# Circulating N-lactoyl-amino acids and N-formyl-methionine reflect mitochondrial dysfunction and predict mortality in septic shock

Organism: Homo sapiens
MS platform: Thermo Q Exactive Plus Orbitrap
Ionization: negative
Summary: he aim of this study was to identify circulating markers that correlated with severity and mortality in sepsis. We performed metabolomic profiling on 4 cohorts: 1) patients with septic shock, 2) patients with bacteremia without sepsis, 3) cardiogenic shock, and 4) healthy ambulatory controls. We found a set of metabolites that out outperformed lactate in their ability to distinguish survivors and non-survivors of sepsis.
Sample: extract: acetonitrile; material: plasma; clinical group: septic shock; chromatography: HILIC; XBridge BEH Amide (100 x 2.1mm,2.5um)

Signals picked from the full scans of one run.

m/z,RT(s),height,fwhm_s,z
256.192,95,3.0e5,5,-
120.045,95,2.5e5,3,-
84.951,95,2.2e5,6,-
92.051,95,2.1e5,3,-
440.059,95,2.0e5,5,-
278.606,95,1.7e5,3,-
411.275,95,1.6e5,3,-
199.098,95,1.4e5,6,-
455.248,95,1.4e5,3,-
407.244,95,1.4e5,5,-
229.181,95,1.2e5,8,-
361.202,95,1.1e5,10,-
195.033,95,1.0e5,5,-
108.046,95,9.6e4,6,-
112.040,95,9.3e4,8,-
467.374,95,8.5e4,5,-
103.004,95,8.4e4,11,-
152.035,95,8.3e4,7,-
255.080,97,1.2e6,5,2
163.040,97,1.2e6,5,-
170.074,97,9.5e5,3,1
98.025,97,9.2e5,7,-
82.954,97,8.5e5,6,-
885.550,97,7.1e5,3,-
253.145,97,7.0e5,5,-
185.097,97,6.6e5,3,-
209.118,97,6.5e5,6,-
761.581,97,6.3e5,5,1
199.134,97,6.2e5,3,-
435.239,97,6.1e5,3,-
208.976,97,5.9e5,9,-
449.218,97,5.8e5,3,1
173.118,97,5.7e5,7,-
169.066,97,5.3e5,3,-
158.037,97,5.0e5,3,-
183.103,97,4.9e5,5,-
202.051,97,4.3e5,5,-
689.252,97,4.3e5,3,1
453.177,97,4.3e5,3,-
134.895,97,4.3e5,5,-
211.109,97,4.0e5,3,-
311.223,97,4.0e5,5,-
496.274,97,3.8e5,3,1
759.566,97,3.7e5,5,1
443.175,97,3.5e5,5,-
537.416,97,3.3e5,5,-
163.076,97,2.9e5,9,-
128.035,97,2.6e5,7,-
441.159,97,2.5e5,5,-
345.207,97,2.4e5,5,-
562.252,97,2.1e5,5,-
173.061,97,1.9e5,3,-
287.223,97,1.8e5,13,-
283.191,97,1.7e5,3,-
285.207,97,1.7e5,5,-
437.218,97,1.7e5,5,-
733.550,97,1.7e5,5,-
229.087,97,1.6e5,3,-
593.369,97,1.5e5,3,-
181.087,97,1.5e5,3,-
136.892,97,1.4e5,7,-
411.203,97,1.3e5,5,-
154.051,97,1.1e5,5,-
432.320,97,1.1e5,12,-
265.075,97,1.1e5,10,-
267.091,97,9.0e4,15,-
747.565,97,8.9e4,5,-
99.009,97,8.7e4,9,-
127.051,97,8.1e4,6,-
169.087,97,8.0e4,12,-
175.076,97,8.0e4,5,-
180.067,97,7.0e4,13,-
423.239,98,8.5e5,6,1
224.971,98,4.6e5,6,-
211.059,98,3.3e5,6,-
85.030,98,2.2e5,18,-
389.270,98,2.0e5,7,-
439.374,98,1.4e5,4,-
263.129,98,1.2e5,6,-
138.056,98,1.1e5,16,-
331.192,99,1.9e5,7,-
334.049,99,1.2e5,5,-
123.902,99,6.8e4,32,-
177.040,100,9.3e5,11,-
452.193,100,2.7e5,11,1
336.160,100,2.5e5,6,2
113.036,100,1.3e5,20,-
253.135,100,1.1e5,5,-
316.739,100,1.1e5,7,-
297.124,100,1.0e5,7,-
178.051,100,1.0e5,14,-
422.182,100,9.5e4,9,-
200.093,100,6.6e4,7,-
159.030,100,5.2e4,24,-
160.025,100,5.0e4,8,-
424.198,101,6.0e5,13,1
458.003,101,4.5e5,13,-
460.000,101,4.0e5,13,-
580.362,101,3.3e5,6,1
117.071,101,2.6e5,5,-
819.550,101,2.1e5,11,-
582.378,101,1.9e5,6,-
213.086,101,1.6e5,5,-
390.077,101,1.0e5,7,-
129.038,101,8.1e4,7,-
602.346,101,8.0e4,5,-
318.737,101,5.0e4,7,-
449.255,102,3.9e5,5,-
578.346,102,2.7e5,5,-
537.331,102,2.6e5,5,-
510.253,102,1.3e5,5,-
524.278,102,1.2e5,5,-
412.082,102,1.1e5,5,-
583.337,102,7.9e4,5,-
581.321,102,6.5e4,4,-
300.200,102,6.4e4,5,-
845.565,102,4.1e4,7,-
328.162,104,4.7e5,6,2
557.321,104,3.8e5,5,1
480.310,104,1.6e5,5,-
512.250,104,1.5e5,5,-
370.135,104,1.3e5,5,-
247.892,104,9.8e4,7,-
847.580,104,8.0e4,12,-
251.016,104,4.4e4,5,-
245.895,105,6.5e5,8,-
161.914,105,5.1e5,9,-
241.899,105,3.4e5,6,-
512.269,105,2.5e5,5,-
821.566,105,2.3e5,12,1
440.193,105,1.6e5,11,1
438.177,105,1.6e5,12,1
438.213,105,1.3e5,11,1
478.294,105,1.3e5,6,-
124.984,105,8.7e4,8,-
317.990,105,8.5e4,7,-
248.894,105,7.1e4,5,-
162.914,105,6.6e4,8,-
256.628,105,6.5e4,5,-
436.197,105,6.2e4,8,-
398.124,105,5.7e4,11,-
143.991,105,5.5e4,14,-
843.550,105,5.4e4,9,-
115.921,105,4.4e4,8,-
425.124,105,4.3e4,9,-
426.214,106,4.1e5,13,1
129.051,106,3.8e5,17,-
156.963,106,3.0e5,12,-
162.940,106,1.5e5,12,-
820.554,106,1.1e5,11,-
476.278,106,1.1e5,7,-
158.993,106,5.9e4,8,-
169.018,106,5.7e4,12,-
377.092,106,4.8e4,9,-
148.970,106,4.6e4,9,-
849.594,106,4.2e4,6,-
129.007,107,1.6e5,8,-
263.023,108,6.3e5,14,1
83.025,108,5.7e5,31,-
129.092,108,5.3e5,17,1
394.056,108,4.3e5,12,1
142.095,108,1.2e5,20,-
764.556,108,1.1e5,8,1
214.033,108,1.1e5,14,-
452.278,108,1.0e5,6,-
191.056,108,6.8e4,12,-
231.943,108,6.6e4,8,-
177.103,108,6.2e4,11,-
361.071,108,4.9e4,6,-
262.571,108,4.7e4,37,-
762.541,108,4.5e4,11,-
114.020,109,1.1e6,12,1
129.031,109,1.1e6,8,1
179.057,109,5.5e5,14,-
185.093,109,5.2e5,18,1
117.030,109,3.8e5,12,-
157.050,109,3.4e5,17,1
153.019,109,2.0e5,18,-
500.296,109,1.2e5,6,-
166.014,109,9.9e4,17,-
733.550,109,8.8e4,6,-
886.553,109,6.5e4,5,-
223.065,109,5.7e4,7,-
459.006,109,5.5e4,12,-
122.025,109,5.3e4,52,-
411.202,109,5.2e4,5,-
202.087,109,4.5e4,11,-
183.030,109,4.0e4,12,-
221.585,111,2.0e5,21,-
268.997,111,1.7e5,13,-
203.129,111,6.7e4,14,-
449.291,111,4.8e4,12,-
147.012,111,4.3e4,11,-
105.038,111,4.1e4,25,-
455.028,111,4.0e4,6,-
243.992,112,1.6e5,13,-
262.070,112,1.5e5,38,-
106.041,112,1.3e5,5,-
133.992,112,1.2e5,12,-
427.270,112,1.2e5,14,1
109.041,112,9.7e4,63,-
331.061,112,9.5e4,12,-
115.035,112,8.5e4,13,-
212.037,112,8.3e4,13,-
481.073,112,6.2e4,14,-
133.051,112,4.9e4,8,-
439.374,112,4.8e4,6,-
116.043,113,1.1e6,5,-
113.097,113,7.4e5,18,1
468.187,113,6.9e5,9,1
164.035,113,3.7e5,14,-
471.197,113,2.9e5,9,1
130.066,113,2.4e5,17,-
156.024,113,2.3e5,12,-
108.020,113,1.2e5,13,-
111.009,113,8.4e4,17,-
78.595,113,8.3e4,6,-
211.084,113,7.1e4,13,-
185.082,113,6.4e4,23,-
132.868,113,5.7e4,18,-
162.020,113,5.1e4,14,-
131.035,113,4.4e4,25,-
180.061,113,4.3e4,13,-
243.056,114,5.6e5,13,1
168.981,114,5.3e5,13,-
438.138,114,4.5e5,9,1
211.030,114,2.3e5,13,-
213.044,114,9.7e4,11,-
197.118,114,9.5e4,18,-
298.075,114,6.9e4,25,-
454.112,114,5.9e4,7,-
685.228,114,5.2e4,9,-
134.007,114,5.1e4,18,-
156.005,114,4.3e4,13,-
216.078,114,4.1e4,13,-
205.044,115,5.7e5,14,1
222.992,115,1.4e5,13,-
193.050,115,1.2e5,19,-
208.044,115,7.7e4,20,-
352.937,115,6.9e4,18,-
200.018,115,5.1e4,5,-
305.097,115,5.0e4,18,-
176.093,117,5.2e5,11,1
175.025,117,2.0e5,11,-
149.061,117,6.1e4,19,-
156.998,117,5.6e4,19,-
189.040,117,4.1e4,7,-
135.895,117,3.9e4,15,-
94.981,118,4.7e5,32,-
116.072,118,3.5e5,11,-
451.307,118,3.1e5,26,1
71.014,118,1.1e5,28,-
242.176,118,9.1e4,21,-
271.094,118,9.0e4,12,-
221.067,118,8.2e4,14,-
114.056,118,7.7e4,12,-
96.960,118,7.1e4,13,-
188.072,118,7.1e4,19,-
160.040,118,6.6e4,14,-
146.082,118,6.5e4,9,-
199.018,118,5.6e4,19,-
83.036,118,5.2e4,9,-
158.082,118,4.7e4,12,-
112.052,118,4.1e4,23,-
263.150,118,4.1e4,12,-
85.005,119,9.2e5,46,1
87.045,119,6.1e5,18,-
171.103,119,2.4e5,28,-
437.143,119,2.3e5,11,-
356.169,119,1.9e5,31,-
429.234,119,1.7e5,14,-
453.086,119,1.5e5,12,-
197.043,119,1.5e5,15,-
385.208,119,1.4e5,14,1
349.086,119,1.0e5,21,-
165.019,119,9.7e4,14,-
509.170,119,7.4e4,11,-
136.991,119,7.2e4,18,-
183.066,119,6.9e4,17,-
354.141,119,6.8e4,32,-
209.014,119,6.1e4,33,-
183.077,119,4.9e4,14,-
244.028,119,4.6e4,12,-
341.181,119,4.5e4,12,-
533.203,119,4.5e4,7,-
214.054,119,4.3e4,9,-
389.137,120,1.1e6,8,1
391.286,120,1.0e6,25,1
179.035,120,9.9e5,18,1
125.036,120,4.3e5,11,-
78.918,120,2.2e5,4,-
78.595,120,2.0e5,7,-
447.206,120,1.7e5,27,1
434.291,120,1.4e5,15,1
127.076,120,1.3e5,21,-
729.310,120,1.2e5,9,1
88.292,120,1.1e5,33,-
411.120,120,8.9e4,9,-
163.051,120,8.5e4,13,-
78.706,120,7.0e4,7,-
102.020,120,6.2e4,18,-
122.976,120,6.0e4,11,-
354.184,120,5.8e4,18,-
491.190,120,5.7e4,11,-
715.315,120,5.3e4,23,-
353.119,120,5.1e4,11,-
357.102,120,4.6e4,18,-
135.020,120,4.3e4,12,-
147.045,121,2.2e5,18,-
543.172,121,2.0e5,7,1
115.037,121,1.2e5,13,-
517.286,121,5.9e4,15,-
145.041,121,5.5e4,38,-
198.113,121,5.5e4,30,-
329.233,121,5.3e4,32,-
253.615,121,4.0e4,14,-
119.050,123,1.1e5,19,-
114.999,123,6.5e4,12,-
379.015,123,4.7e4,9,-
285.708,124,7.7e4,14,-
167.071,124,5.6e4,25,-
171.056,124,4.4e4,23,-
142.917,125,1.1e6,6,-
136.040,125,2.3e5,17,-
331.655,125,1.2e5,14,-
373.607,125,1.1e5,14,-
473.261,125,1.1e5,14,-
377.603,125,1.0e5,14,-
441.250,125,9.9e4,20,-
329.657,125,9.1e4,14,-
885.549,125,8.7e4,8,1
214.018,125,8.2e4,15,-
253.968,125,5.6e4,18,-
313.239,125,5.3e4,25,-
519.224,125,4.5e4,13,-
134.047,125,4.2e4,46,-
132.996,125,4.1e4,12,-
215.092,125,4.0e4,26,-
127.040,126,4.2e5,17,-
375.605,126,1.6e5,15,-
181.842,126,1.6e5,17,-
224.763,126,1.3e5,19,-
243.765,126,1.2e5,13,-
169.850,126,9.4e4,19,-
284.733,126,6.3e4,11,-
124.052,126,6.0e4,15,-
241.040,126,5.6e4,42,-
298.685,126,4.9e4,8,-
472.142,126,4.3e4,12,-
161.009,127,1.1e6,13,1
162.841,127,1.1e5,11,-
296.687,127,9.0e4,13,-
220.925,127,8.6e4,15,-
177.869,127,8.4e4,11,-
176.850,127,7.0e4,15,-
220.767,127,6.9e4,17,-
241.768,127,5.0e4,13,-
123.056,127,4.7e4,48,-
243.135,127,3.9e4,8,-
178.844,128,1.2e6,17,-
140.919,128,1.2e6,14,-
268.930,128,9.9e5,13,1
115.004,128,8.1e5,13,-
136.077,128,5.0e5,12,1
71.014,128,3.6e5,15,-
160.843,128,2.1e5,11,-
179.844,128,1.4e5,15,-
158.845,128,1.1e5,12,-
317.099,128,9.9e4,14,-
286.731,128,8.6e4,11,-
218.896,128,6.9e4,12,-
181.928,128,6.0e4,8,-
255.967,128,5.6e4,15,-
137.036,128,4.7e4,43,-
237.077,128,4.2e4,14,-
180.827,130,6.7e5,12,-
184.823,130,6.5e5,12,-
198.799,130,2.1e5,12,-
337.004,130,1.8e5,11,-
473.136,130,1.7e5,13,1
222.765,130,1.5e5,19,-
339.002,130,1.4e5,13,-
218.927,130,1.0e5,14,-
294.688,130,9.6e4,12,-
245.114,130,7.9e4,20,-
78.921,130,7.7e4,12,-
179.867,130,6.6e4,8,-
162.920,130,6.0e4,14,-
175.871,130,5.6e4,10,-
190.051,130,4.8e4,21,-
118.911,130,4.4e4,14,-
102.038,130,4.1e4,48,-
353.086,130,3.9e4,19,-
558.974,130,3.9e4,8,-
232.975,131,3.4e5,10,-
471.139,131,1.7e5,12,-
196.801,131,9.4e4,12,-
574.251,131,6.8e4,10,-
391.213,131,6.3e4,21,-
167.851,131,6.0e4,18,-
